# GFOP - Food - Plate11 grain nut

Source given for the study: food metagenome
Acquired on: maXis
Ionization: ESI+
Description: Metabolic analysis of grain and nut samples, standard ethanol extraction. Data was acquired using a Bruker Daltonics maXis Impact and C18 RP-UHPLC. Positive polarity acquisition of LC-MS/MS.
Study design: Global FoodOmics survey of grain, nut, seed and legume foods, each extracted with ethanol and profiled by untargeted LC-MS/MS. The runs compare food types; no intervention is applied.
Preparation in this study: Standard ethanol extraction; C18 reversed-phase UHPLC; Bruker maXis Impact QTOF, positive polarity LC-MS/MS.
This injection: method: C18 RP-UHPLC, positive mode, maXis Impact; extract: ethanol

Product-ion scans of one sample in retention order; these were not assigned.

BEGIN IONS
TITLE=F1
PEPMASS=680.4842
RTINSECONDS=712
439.2071 20
440.2036 6
495.2127 6
495.2667 78
496.2697 27
497.2766 7
551.3320 97
552.3323 35
553.3409 9
607.3902 100
608.3929 39
609.3932 9
663.4530 73
664.4562 21
665.4603 8
677.4093 16
678.4136 9
END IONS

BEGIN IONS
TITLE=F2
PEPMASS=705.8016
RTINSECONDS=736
641.5129 28
642.5161 7
705.7974 100
END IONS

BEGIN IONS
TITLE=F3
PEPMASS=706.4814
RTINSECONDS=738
409.2679 7
641.5104 9
690.4689 5
706.4821 100
END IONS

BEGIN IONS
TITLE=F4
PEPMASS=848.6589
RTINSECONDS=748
848.5338 4
848.6576 100
END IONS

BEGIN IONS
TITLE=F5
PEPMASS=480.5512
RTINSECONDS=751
478.5047 11
480.5522 100
END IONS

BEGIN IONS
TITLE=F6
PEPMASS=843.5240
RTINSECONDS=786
184.0742 9
230.9935 2
249.0058 4
265.2549 2
339.2891 8
341.0502 2
353.2674 10
354.2690 2
379.2815 6
380.2879 2
565.2953 3
579.2806 9
580.2829 3
603.5391 3
605.2958 4
615.4962 15
616.5002 7
617.5123 100
618.5154 45
619.5159 10
841.5118 4
843.5270 33
END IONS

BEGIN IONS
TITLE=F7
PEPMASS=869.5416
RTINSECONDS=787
184.0746 4
230.9957 3
262.2530 4
280.2647 8
379.2817 16
380.2872 4
605.2976 14
606.3015 4
641.5128 14
642.5145 8
643.5280 100
644.5300 47
645.5324 11
674.6437 3
692.6540 20
693.6548 7
710.6627 10
711.6808 3
865.5108 9
866.5096 18
867.5173 12
869.5416 39
END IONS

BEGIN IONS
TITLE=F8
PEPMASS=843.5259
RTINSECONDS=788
184.0733 18
230.9935 4
249.0035 2
313.2725 2
339.2912 5
353.2668 11
354.2711 2
379.2842 6
565.3029 3
579.2822 10
580.2822 2
603.5340 2
605.2960 4
606.3023 3
615.4981 13
616.5013 7
617.5128 100
618.5148 40
619.5185 10
620.5214 2
841.5144 4
843.5250 33
END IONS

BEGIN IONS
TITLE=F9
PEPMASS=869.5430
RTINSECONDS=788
184.0735 12
249.0036 3
280.2630 4
339.2924 3
379.2831 17
380.2863 6
583.2531 3
605.3000 13
606.2975 6
609.2700 4
641.5108 20
642.5138 9
643.4378 3
643.5285 100
644.5302 41
645.5362 7
692.6607 10
710.6703 5
865.5092 24
866.5107 44
867.5185 22
869.5425 34
END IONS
